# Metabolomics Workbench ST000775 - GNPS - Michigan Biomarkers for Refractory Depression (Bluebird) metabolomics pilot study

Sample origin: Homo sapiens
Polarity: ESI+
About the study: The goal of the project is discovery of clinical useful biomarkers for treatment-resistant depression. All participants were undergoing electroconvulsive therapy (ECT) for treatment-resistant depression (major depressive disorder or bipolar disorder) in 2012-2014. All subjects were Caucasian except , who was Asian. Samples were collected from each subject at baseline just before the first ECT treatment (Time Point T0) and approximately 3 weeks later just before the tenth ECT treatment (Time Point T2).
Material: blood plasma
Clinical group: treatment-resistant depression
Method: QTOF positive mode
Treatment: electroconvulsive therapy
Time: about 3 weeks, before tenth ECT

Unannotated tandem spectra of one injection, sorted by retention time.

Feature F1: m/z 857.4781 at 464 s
over 50%: 799.664 | 10 to 50%: 857.480, 195.035, 184.074

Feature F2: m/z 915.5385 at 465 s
over 50%: 721.507 | 10 to 50%: 253.092 | up to 10%: 195.037, 915.531, 857.674

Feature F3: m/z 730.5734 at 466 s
over 50%: 730.573, 339.289 | 10 to 50%: 392.289, 589.553 | up to 10%: 307.299, 462.298, 294.317, 728.233

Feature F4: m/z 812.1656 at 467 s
over 50%: 809.649, 184.073, 810.653, 787.664, 788.670 | 10 to 50%: 812.161, 750.576, 626.584, 776.589, 751.582, 777.595, 653.609, 652.593, 752.582, 627.587 | up to 10%: 628.587, 185.078, 809.033, 750.540

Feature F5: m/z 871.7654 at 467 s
over 50%: 813.682 | 10 to 50%: 184.074

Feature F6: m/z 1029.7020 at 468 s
over 50%: 835.665 | 10 to 50%: 1029.692, 776.592 | up to 10%: 652.606

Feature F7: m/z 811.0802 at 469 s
over 50%: 751.575, 627.588 | 10 to 50%: 184.073, 752.579, 626.580, 750.576 | up to 10%: 628.593, 787.671, 617.181

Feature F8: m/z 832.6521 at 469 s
over 50%: 832.660, 774.633 | 10 to 50%: 184.073 | up to 10%: 670.636, 652.622, 612.606, 803.120, 649.520, 773.517, 630.627, 792.560

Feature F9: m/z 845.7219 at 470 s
over 50%: 787.666 | 10 to 50%: 184.074, 845.722

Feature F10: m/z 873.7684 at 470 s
over 50%: 815.689 | 10 to 50%: 184.073, 814.687 | up to 10%: 814.584, 815.618, 185.077

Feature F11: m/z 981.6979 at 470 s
over 50%: 787.666 | 10 to 50%: 981.691, 184.073

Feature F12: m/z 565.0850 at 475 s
over 50%: 371.055 | 10 to 50%: 195.036, 329.007 | up to 10%: 565.084, 310.996

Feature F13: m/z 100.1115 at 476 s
over 50%: 55.057, 83.087, 100.115 | up to 10%: 53.040

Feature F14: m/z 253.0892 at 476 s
over 50%: 195.037, 116.968 | 10 to 50%: 59.063, 253.089 | up to 10%: 134.980

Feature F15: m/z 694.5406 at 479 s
over 50%: 579.535 | 10 to 50%: 694.540 | up to 10%: 100.113

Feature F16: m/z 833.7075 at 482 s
over 50%: 833.702 | 10 to 50%: 184.073 | up to 10%: 774.533, 650.524, 774.584, 238.999, 775.631, 831.034, 650.586

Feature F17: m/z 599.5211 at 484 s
over 50%: 59.062, 510.415 | up to 10%: 231.092, 211.082, 340.295, 597.593, 564.522

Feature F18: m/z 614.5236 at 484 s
over 50%: 579.524 | 10 to 50%: 340.294, 314.278, 341.296, 315.281, 313.275, 339.291 | up to 10%: 597.535, 578.520

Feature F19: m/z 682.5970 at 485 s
over 50%: 682.596 | 10 to 50%: 88.078, 665.454 | up to 10%: 664.630, 609.393, 646.615, 496.292, 608.410, 553.326, 369.346, 339.288, 497.289, 646.584, 552.333, 577.568, 577.587, 665.598, 595.592, 339.314, 369.361, 647.538, 609.367

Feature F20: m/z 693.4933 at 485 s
over 50%: 693.494 | 10 to 50%: 633.476, 321.211 | up to 10%: 576.569, 295.195, 377.226, 594.596, 594.579, 377.246, 236.239, 339.211, 573.445, 499.441, 339.227

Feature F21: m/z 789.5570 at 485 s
over 50%: 195.036 | 10 to 50%: 184.073 | up to 10%: 116.969, 185.077

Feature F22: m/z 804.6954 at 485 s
over 50%: 804.691 | 10 to 50%: 184.074 | up to 10%: 185.077, 186.079, 786.686, 621.481, 802.100

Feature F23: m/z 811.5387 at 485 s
over 50%: 617.510 | 10 to 50%: 217.018, 793.667, 184.073, 631.623 | up to 10%: 262.251, 613.616

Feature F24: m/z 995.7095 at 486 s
over 50%: 801.682 | 10 to 50%: 995.710, 184.073

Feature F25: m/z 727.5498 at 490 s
over 50%: 669.498, 727.555 | up to 10%: 665.502, 59.064, 427.398, 645.544, 327.227

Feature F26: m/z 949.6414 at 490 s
over 50%: 949.643 | 10 to 50%: 219.175, 932.619, 876.565, 255.140 | up to 10%: 311.202, 820.495, 876.531, 764.424, 199.077, 658.386, 714.443, 820.456, 889.605, 708.375, 845.664, 602.313, 764.455, 367.262, 889.555, 889.643

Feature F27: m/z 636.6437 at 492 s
over 50%: 618.613, 601.518 | 10 to 50%: 339.288, 337.275, 264.268, 59.062, 430.387, 619.525, 588.601 | up to 10%: 282.274, 262.260, 351.295, 619.649, 619.364, 618.525, 618.673, 339.310, 600.592, 442.981, 339.070, 601.638, 250.257

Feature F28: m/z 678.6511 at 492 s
over 50%: 678.648 | 10 to 50%: 59.063 | up to 10%: 379.290, 580.532, 381.306, 602.575, 601.522, 660.631, 661.540, 579.589, 369.350, 580.560, 381.284, 643.573, 262.253, 676.416, 676.461, 661.425, 602.619, 427.011, 676.499, 661.513

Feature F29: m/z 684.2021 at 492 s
over 50%: 684.201 | 10 to 50%: 429.088, 341.018, 355.071 | up to 10%: 221.083, 400.984, 281.052, 207.033, 147.066, 359.029, 266.998, 324.998, 475.013, 537.497

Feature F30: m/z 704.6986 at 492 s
over 50%: 59.063 | 10 to 50%: 628.594, 184.074, 646.603 | up to 10%: 262.253, 702.395, 702.412, 619.494, 185.079

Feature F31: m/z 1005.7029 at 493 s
over 50%: 1005.704 | 10 to 50%: 932.617, 311.200, 219.174, 255.136 | up to 10%: 988.775, 876.555, 988.738, 811.609, 282.278, 988.665, 811.571, 876.509, 306.280, 811.682, 820.485, 714.457, 932.667, 609.512, 367.271, 823.661, 820.513

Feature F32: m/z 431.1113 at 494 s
over 50%: 237.084, 195.036 | 10 to 50%: 116.967 | up to 10%: 431.112, 134.979

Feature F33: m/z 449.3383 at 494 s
over 50%: 449.336, 59.062 | 10 to 50%: 195.035, 197.040, 196.041, 414.339, 253.090, 255.005, 255.085, 116.969, 272.974, 432.181 | up to 10%: 368.345, 419.315, 373.073, 432.312, 419.335, 391.069, 264.273, 244.829, 410.817, 410.333

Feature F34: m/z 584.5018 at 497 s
over 50%: 369.348 | 10 to 50%: 195.037, 196.043, 584.504, 549.516, 390.063, 372.065, 567.444 | up to 10%: 371.225, 371.055, 199.128, 372.038, 549.484, 116.973, 389.069, 161.132, 463.976, 339.297

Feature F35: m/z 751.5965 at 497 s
over 50%: 59.062, 195.041, 452.392 | 10 to 50%: 603.548, 610.535, 716.613, 59.074, 451.335

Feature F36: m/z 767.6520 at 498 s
over 50%: 767.652 | up to 10%: 59.063, 184.072, 468.372, 707.581, 578.514, 582.533, 580.544, 309.286, 282.274, 708.539, 195.031, 253.091, 429.386, 708.506, 283.268, 494.406, 494.438, 476.388, 765.075, 732.631, 709.593

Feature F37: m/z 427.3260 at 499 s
over 50%: 427.329 | 10 to 50%: 418.322, 162.946, 264.271 | up to 10%: 232.984, 222.024, 324.323, 118.919, 383.162, 146.870, 308.217, 240.028, 322.212, 136.930, 262.983, 345.008, 83.086, 148.890, 86.096, 295.220, 184.079, 180.968

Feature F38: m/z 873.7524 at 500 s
over 50%: 815.701 | 10 to 50%: 184.074, 873.753

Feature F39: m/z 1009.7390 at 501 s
over 50%: 815.702 | 10 to 50%: 1009.726, 184.073

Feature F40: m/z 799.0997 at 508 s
over 50%: 411.046, 217.018 | 10 to 50%: 605.076, 799.100 | up to 10%: 587.054, 781.068

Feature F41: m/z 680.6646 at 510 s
over 50%: 680.666 | 10 to 50%: 663.455, 59.063 | up to 10%: 607.390, 604.602, 551.333, 495.265, 381.300, 264.267, 622.610, 662.643, 621.047, 603.525, 439.201, 369.353, 427.015, 678.471, 586.594

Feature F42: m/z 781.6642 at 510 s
over 50%: 781.663 | 10 to 50%: 721.578 | up to 10%: 722.476, 282.279, 764.633, 722.556, 764.502, 746.607, 59.062, 661.506, 721.518, 598.495, 184.074, 722.503, 721.475, 306.276, 385.274, 100.113, 405.318, 630.607, 764.540, 703.549

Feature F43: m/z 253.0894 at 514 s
over 50%: 195.036, 116.968 | 10 to 50%: 59.063, 253.090 | up to 10%: 134.978, 114.952, 88.938

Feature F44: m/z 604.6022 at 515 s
over 50%: 604.599 | 10 to 50%: 236.237, 264.269 | up to 10%: 586.587, 217.016, 411.051, 254.248, 282.279, 224.236, 250.251, 252.268, 574.597, 340.356, 586.549, 574.573, 586.639

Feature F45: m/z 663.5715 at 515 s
over 50%: 663.567, 369.350 | 10 to 50%: 295.226, 495.263 | up to 10%: 551.321, 277.215, 645.556, 607.395, 607.373, 477.455, 439.203, 549.486, 645.628, 259.244, 147.116, 243.208, 287.270, 149.132

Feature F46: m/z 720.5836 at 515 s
over 50%: 579.536, 369.351 | up to 10%: 718.230, 184.074, 612.543, 605.546, 605.590, 259.237, 432.340, 685.553, 161.133, 591.489, 243.208, 381.331, 195.037

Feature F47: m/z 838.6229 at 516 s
over 50%: 644.594, 779.611 | 10 to 50%: 655.618, 778.577 | up to 10%: 217.021, 655.597, 184.072, 697.633, 778.610, 780.537, 761.507, 835.984, 773.545, 654.635, 820.656, 791.573, 521.277, 773.519, 824.651, 779.527, 654.608, 626.990

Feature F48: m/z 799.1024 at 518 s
over 50%: 411.047, 217.017 | 10 to 50%: 605.072, 799.102 | up to 10%: 587.050, 59.063

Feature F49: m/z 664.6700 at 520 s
over 50%: 664.668, 646.645 | 10 to 50%: 629.540, 279.287, 59.063 | up to 10%: 278.284, 608.390, 280.291, 496.267, 647.547, 628.641, 369.357, 280.253, 606.624, 370.362, 298.302, 647.526, 644.583, 370.374, 551.322, 646.566

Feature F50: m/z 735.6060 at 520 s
over 50%: 735.596 | 10 to 50%: 630.621, 618.623 | up to 10%: 648.627, 59.062, 184.074, 612.606, 262.246, 262.263, 718.531, 280.272, 700.416, 700.573, 600.611, 264.271, 618.650, 675.508, 648.584, 282.277, 278.285, 405.348, 636.638

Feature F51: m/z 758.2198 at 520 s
over 50%: 758.219 | 10 to 50%: 281.050, 503.109 | up to 10%: 341.015, 184.073, 429.088, 355.069, 415.035, 221.085, 147.064, 326.967, 207.033, 299.061, 267.004, 755.778, 295.103, 324.985, 400.982, 225.042, 475.004, 359.028

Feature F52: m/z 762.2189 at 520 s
over 50%: 762.216 | 10 to 50%: 184.072 | up to 10%: 507.107, 282.058, 278.283, 345.015, 431.096, 759.796, 418.029, 185.079, 432.097, 344.008, 283.067, 357.071, 343.016, 505.128, 417.030, 415.043, 702.193, 662.634, 644.615, 615.196

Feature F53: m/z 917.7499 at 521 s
over 50%: 917.746 | up to 10%: 723.522, 59.063, 821.456, 832.567, 882.560, 852.519, 822.499, 822.459, 884.652, 864.547, 857.556, 559.345, 914.828, 882.585, 864.582, 858.542, 840.480, 835.671, 835.707, 195.035, 750.434

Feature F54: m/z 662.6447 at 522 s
over 50%: 644.631 | 10 to 50%: 278.284, 662.640, 264.267 | up to 10%: 626.615, 296.288, 614.619

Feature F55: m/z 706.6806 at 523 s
over 50%: 706.680 | 10 to 50%: 385.348 | up to 10%: 59.063, 407.311, 689.555, 184.072, 461.359, 409.339, 339.291, 630.607, 547.474, 203.177, 648.619, 579.512, 606.600, 367.335, 591.582, 671.569, 547.451, 333.276, 370.350, 369.353

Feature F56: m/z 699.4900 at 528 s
over 50%: 370.354, 369.350 | 10 to 50%: 699.492, 664.571, 579.529, 601.516 | up to 10%: 646.571, 682.573, 371.359, 161.133, 295.227, 147.117

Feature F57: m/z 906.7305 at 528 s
over 50%: 906.736 | 10 to 50%: 871.736, 615.495 | up to 10%: 184.073, 577.515, 747.617, 589.479, 491.368, 277.215, 889.745, 853.722, 889.706, 491.410, 575.511, 517.423

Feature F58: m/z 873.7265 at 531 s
over 50%: 195.035, 873.722 | up to 10%: 116.966, 184.077

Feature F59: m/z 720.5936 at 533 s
over 50%: 369.351 | 10 to 50%: 579.538, 703.579 | up to 10%: 335.219, 59.063, 621.650, 184.078, 370.365, 317.208, 247.246, 703.525

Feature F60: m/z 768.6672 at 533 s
over 50%: 768.658 | 10 to 50%: 467.376, 579.534, 495.406, 184.072 | up to 10%: 627.524, 310.313, 709.529, 766.184, 495.435, 733.517, 389.298, 467.407, 282.273, 88.078, 593.537, 454.299, 195.044

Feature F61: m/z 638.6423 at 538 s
over 50%: 638.642 | 10 to 50%: 620.638, 621.309, 603.537 | up to 10%: 284.295, 339.292, 509.190, 266.283, 264.272, 354.366, 302.307, 565.265, 369.355, 621.551, 602.646, 252.271, 270.288, 279.109, 340.278, 223.061, 602.625

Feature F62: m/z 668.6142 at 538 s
over 50%: 633.583, 668.608, 369.337 | 10 to 50%: 339.295, 650.640 | up to 10%: 367.330, 651.638, 369.372, 313.285, 370.385, 59.063, 397.370, 370.343, 341.309, 312.295

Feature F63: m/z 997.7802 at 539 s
over 50%: 997.794 | 10 to 50%: 429.373, 445.366 | up to 10%: 430.378, 503.417, 672.627, 488.437, 859.562, 504.425, 165.088, 939.769, 195.037
